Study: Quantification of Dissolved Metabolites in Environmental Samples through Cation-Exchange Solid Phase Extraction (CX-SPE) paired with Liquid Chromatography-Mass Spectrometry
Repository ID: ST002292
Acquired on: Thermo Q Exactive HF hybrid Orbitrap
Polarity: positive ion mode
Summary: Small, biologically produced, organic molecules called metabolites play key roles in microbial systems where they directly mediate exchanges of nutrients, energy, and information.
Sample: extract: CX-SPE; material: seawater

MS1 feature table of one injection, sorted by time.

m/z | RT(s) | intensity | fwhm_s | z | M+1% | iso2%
175.098 | 702 | 1.6e4 | 47 | - | - | -
141.984 | 703 | 2.3e4 | 186 | - | - | -
160.108 | 703 | 1.9e4 | 56 | - | - | -
100.040 | 703 | 1.7e4 | 125 | - | - | -
144.077 | 705 | 6.3e4 | 12 | - | - | -
105.045 | 706 | 7.5e4 | 13 | - | - | -
233.113 | 706 | 1.5e4 | 22 | - | - | -
103.051 | 708 | 7.6e4 | 11 | - | - | -
84.045 | 709 | 4.5e4 | 18 | - | - | -
130.050 | 709 | 3.7e4 | 19 | - | - | -
120.004 | 709 | 2.5e4 | 17 | - | - | -
133.064 | 709 | 2.2e4 | 30 | - | - | -
192.025 | 709 | 2.2e4 | 16 | - | - | -
108.081 | 709 | 1.5e4 | 109 | - | - | -
214.006 | 709 | 1.4e4 | 6 | - | - | -
102.034 | 709 | 1.4e4 | 24 | - | - | -
117.066 | 710 | 9.1e4 | 16 | - | - | -
87.045 | 710 | 3.5e4 | 13 | - | - | -
384.222 | 710 | 1.8e4 | 136 | - | - | -
369.101 | 710 | 1.7e4 | 44 | - | - | -
338.870 | 711 | 2.3e4 | 62 | - | - | -
317.997 | 711 | 1.4e4 | 24 | - | - | -
207.161 | 712 | 1.6e4 | 10 | - | - | -
130.958 | 712 | 1.4e4 | 15 | - | - | -
365.106 | 713 | 6.7e4 | 71 | 1 | 18 | -
419.982 | 713 | 1.5e4 | 12 | - | - | -
402.884 | 713 | 1.4e4 | 12 | - | - | -
101.060 | 714 | 2.4e4 | 12 | - | - | -
74.080 | 714 | 2.0e4 | 16 | - | - | -
158.986 | 714 | 1.6e4 | 8 | - | - | -
316.015 | 714 | 1.5e4 | 22 | - | - | -
194.998 | 715 | 2.2e4 | 173 | - | - | -
119.090 | 716 | 2.6e4 | 658 | - | - | -
242.223 | 716 | 1.7e4 | 53 | - | - | -
131.126 | 716 | 1.5e4 | 31 | - | - | -
352.260 | 716 | 1.4e4 | 17 | - | - | -
153.102 | 716 | 1.4e4 | 10 | - | - | -
195.088 | 716 | 1.4e4 | 40 | - | - | -
322.911 | 717 | 2.8e4 | 60 | - | - | -
399.891 | 717 | 2.1e4 | 55 | - | - | -
280.900 | 717 | 1.4e4 | 58 | - | - | -
349.994 | 717 | 1.4e4 | 27 | - | - | -
105.045 | 718 | 7.9e4 | 45 | - | - | -
396.917 | 718 | 1.9e4 | 116 | - | - | -
358.844 | 719 | 1.7e4 | 40 | - | - | -
407.051 | 719 | 1.4e4 | 18 | - | - | -
149.060 | 720 | 1.6e4 | 100 | - | - | -
114.055 | 720 | 1.5e4 | 22 | - | - | -
414.840 | 720 | 1.4e4 | 5 | - | - | -
176.103 | 721 | 9.9e4 | 18 | - | - | -
216.096 | 721 | 1.7e4 | 15 | - | - | -
183.040 | 721 | 1.5e4 | 8 | - | - | -
169.109 | 722 | 2.4e4 | 5 | - | - | -
137.082 | 722 | 2.0e4 | 7 | - | - | -
109.102 | 722 | 1.7e4 | 109 | - | - | -
170.129 | 722 | 1.6e4 | 34 | - | - | -
99.067 | 722 | 1.4e4 | 8 | - | - | -
356.881 | 723 | 3.6e4 | 61 | - | - | -
116.082 | 723 | 2.2e4 | 10 | - | - | -
128.118 | 723 | 1.9e4 | 9 | - | - | -
158.986 | 723 | 1.8e4 | 34 | - | - | -
229.200 | 723 | 1.6e4 | 36 | - | - | -
127.051 | 723 | 1.4e4 | 46 | - | - | -
474.894 | 723 | 1.4e4 | 40 | - | - | -
106.053 | 724 | 4.1e4 | 40 | - | - | -
378.863 | 724 | 2.8e4 | 48 | - | - | -
291.069 | 724 | 1.7e4 | 33 | - | - | -
115.051 | 724 | 1.6e4 | 22 | - | - | -
89.060 | 724 | 1.5e4 | 95 | - | - | -
300.885 | 725 | 7.4e4 | 76 | - | - | -
134.045 | 725 | 6.7e4 | 17 | - | - | -
400.888 | 725 | 5.9e4 | 67 | 1 | 38 | -
207.018 | 725 | 5.0e4 | 198 | - | - | -
198.085 | 725 | 4.2e4 | 17 | - | - | -
82.946 | 725 | 3.8e4 | 222 | - | - | -
178.009 | 725 | 3.5e4 | 15 | - | - | -
360.150 | 725 | 3.1e4 | 63 | - | - | -
279.903 | 725 | 2.3e4 | 64 | - | - | -
199.991 | 725 | 2.1e4 | 21 | - | - | -
222.950 | 725 | 1.5e4 | 58 | - | - | -
216.096 | 726 | 1.6e4 | 33 | - | - | -
88.040 | 727 | 1.6e4 | 17 | - | - | -
160.072 | 730 | 2.1e4 | 14 | - | - | -
146.926 | 730 | 1.7e4 | 51 | - | - | -
86.072 | 730 | 1.6e4 | 97 | - | - | -
157.950 | 730 | 1.5e4 | 8 | - | - | -
214.127 | 730 | 1.4e4 | 37 | - | - | -
218.937 | 730 | 8.8e4 | 104 | - | - | -
294.952 | 730 | 6.8e4 | 264 | - | - | -
276.895 | 730 | 2.5e4 | 68 | - | - | -
204.098 | 730 | 2.0e4 | 17 | - | - | -
347.139 | 730 | 1.9e4 | 6 | - | - | -
274.996 | 730 | 1.4e4 | 7 | - | - | -
402.884 | 731 | 1.5e4 | 39 | - | - | -
232.912 | 732 | 1.5e4 | 53 | - | - | -
201.033 | 733 | 2.9e4 | 12 | - | - | -
438.830 | 733 | 1.4e4 | 44 | - | - | -
170.093 | 734 | 1.6e4 | 9 | - | - | -
152.118 | 734 | 1.5e4 | 31 | - | - | -
88.088 | 734 | 1.5e4 | 27 | - | - | -
99.067 | 734 | 1.4e4 | 6 | - | - | -
102.067 | 735 | 6.6e4 | 5 | - | - | -
130.098 | 735 | 3.5e4 | 7 | - | - | -
74.080 | 735 | 2.2e4 | 6 | - | - | -
139.098 | 735 | 2.2e4 | 55 | - | - | -
137.082 | 735 | 1.8e4 | 6 | - | - | -
161.092 | 735 | 1.7e4 | 17 | - | - | -
89.035 | 735 | 1.5e4 | 6 | - | - | -
103.051 | 735 | 1.4e4 | 14 | - | - | -
190.083 | 737 | 2.0e4 | 13 | - | - | -
130.958 | 738 | 1.6e4 | 41 | - | - | -
134.081 | 738 | 1.5e4 | 13 | - | - | -
209.013 | 739 | 2.1e4 | 195 | - | - | -
382.877 | 740 | 2.7e4 | 63 | - | - | -
304.900 | 740 | 2.0e4 | 43 | - | - | -
340.042 | 740 | 1.8e4 | 59 | - | - | -
98.985 | 740 | 1.4e4 | 55 | - | - | -
96.056 | 741 | 7.3e4 | 18 | - | - | -
85.052 | 741 | 1.7e4 | 18 | - | - | -
112.062 | 742 | 5.7e4 | 13 | - | - | -
402.016 | 742 | 2.3e4 | 105 | - | - | -
141.066 | 742 | 1.6e4 | 53 | - | - | -
120.081 | 742 | 1.5e4 | 35 | - | - | -
98.097 | 742 | 1.5e4 | 20 | - | - | -
134.097 | 742 | 1.5e4 | 10 | - | - | -
140.959 | 743 | 7.3e4 | 109 | - | - | -
336.862 | 743 | 2.1e4 | 61 | - | - | -
332.869 | 743 | 1.8e4 | 25 | - | - | -
374.029 | 743 | 1.5e4 | 20 | - | - | -
131.126 | 743 | 1.4e4 | 8 | - | - | -
181.034 | 744 | 8.9e4 | 271 | - | - | -
362.024 | 744 | 4.5e4 | 108 | - | - | -
262.901 | 744 | 1.9e4 | 53 | - | - | -
133.064 | 744 | 1.9e4 | 23 | - | - | -
148.112 | 744 | 1.4e4 | 39 | - | - | -
120.941 | 745 | 1.7e4 | 34 | - | - | -
317.998 | 745 | 1.7e4 | 32 | - | - | -
329.280 | 745 | 1.6e4 | 124 | - | - | -
294.875 | 746 | 1.5e4 | 17 | - | - | -
108.045 | 747 | 1.8e4 | 31 | - | - | -
588.250 | 747 | 1.4e4 | 6 | - | - | -
176.067 | 748 | 2.4e4 | 10 | - | - | -
97.051 | 748 | 1.9e4 | 14 | - | - | -
290.884 | 748 | 1.6e4 | 38 | - | - | -
233.112 | 748 | 1.5e4 | 20 | - | - | -
230.248 | 748 | 1.4e4 | 26 | - | - | -
180.049 | 749 | 6.5e4 | 11 | - | - | -
240.919 | 749 | 4.0e4 | 69 | - | - | -
158.068 | 749 | 3.6e4 | 11 | - | - | -
145.061 | 749 | 2.8e4 | 11 | - | - | -
322.868 | 749 | 2.7e4 | 63 | - | - | -
318.901 | 749 | 2.4e4 | 59 | - | - | -
106.066 | 749 | 1.5e4 | 26 | - | - | -
164.107 | 749 | 1.5e4 | 41 | - | - | -
587.250 | 750 | 3.4e4 | 98 | - | - | -
97.065 | 750 | 1.6e4 | 30 | - | - | -
77.039 | 750 | 1.4e4 | 17 | - | - | -
204.913 | 751 | 1.6e4 | 34 | - | - | -
124.100 | 752 | 1.6e4 | 18 | - | - | -
82.049 | 753 | 1.4e4 | 12 | - | - | -
137.082 | 754 | 1.6e4 | 29 | - | - | -
587.751 | 756 | 2.6e4 | 66 | - | - | -
114.103 | 756 | 1.5e4 | 10 | - | - | -
156.102 | 756 | 1.4e4 | 8 | - | - | -
204.098 | 759 | 2.1e4 | 26 | - | - | -
522.203 | 759 | 1.6e4 | 14 | - | - | -
610.215 | 759 | 1.5e4 | 10 | - | - | -
483.111 | 760 | 9.1e4 | 11 | - | - | -
435.105 | 760 | 8.3e4 | 13 | - | - | -
588.233 | 760 | 7.9e4 | 11 | - | - | -
461.128 | 760 | 7.0e4 | 10 | - | - | -
398.125 | 760 | 3.1e4 | 12 | - | - | -
379.150 | 760 | 3.0e4 | 11 | - | - | -
457.087 | 760 | 2.5e4 | 10 | - | - | -
477.104 | 760 | 1.6e4 | 4 | - | - | -
731.302 | 760 | 1.5e4 | 5 | - | - | -
162.088 | 761 | 6.2e4 | 11 | - | - | -
393.120 | 761 | 6.0e4 | 11 | - | - | -
337.154 | 761 | 4.5e4 | 11 | - | - | -
437.101 | 761 | 3.0e4 | 14 | - | - | -
505.092 | 761 | 2.5e4 | 12 | - | - | -
374.195 | 761 | 2.4e4 | 10 | - | - | -
230.150 | 761 | 2.2e4 | 154 | - | - | -
285.229 | 761 | 1.6e4 | 14 | - | - | -
105.045 | 762 | 7.2e4 | 8 | - | - | -
543.162 | 762 | 3.2e4 | 8 | - | - | -
89.042 | 762 | 2.0e4 | 11 | - | - | -
209.154 | 763 | 1.6e4 | 73 | - | - | -
195.088 | 763 | 1.4e4 | 20 | - | - | -
521.180 | 764 | 3.8e4 | 8 | - | - | -
184.980 | 764 | 2.3e4 | 20 | - | - | -
333.039 | 765 | 3.9e4 | 9 | - | - | -
355.021 | 765 | 3.1e4 | 8 | - | - | -
458.052 | 765 | 1.5e4 | 9 | - | - | -
378.111 | 766 | 5.1e4 | 11 | - | - | -
246.964 | 766 | 4.0e4 | 12 | - | - | -
311.057 | 766 | 3.3e4 | 8 | - | - | -
195.013 | 766 | 2.3e4 | 12 | - | - | -
369.101 | 766 | 1.8e4 | 18 | - | - | -
244.972 | 766 | 1.6e4 | 11 | - | - | -
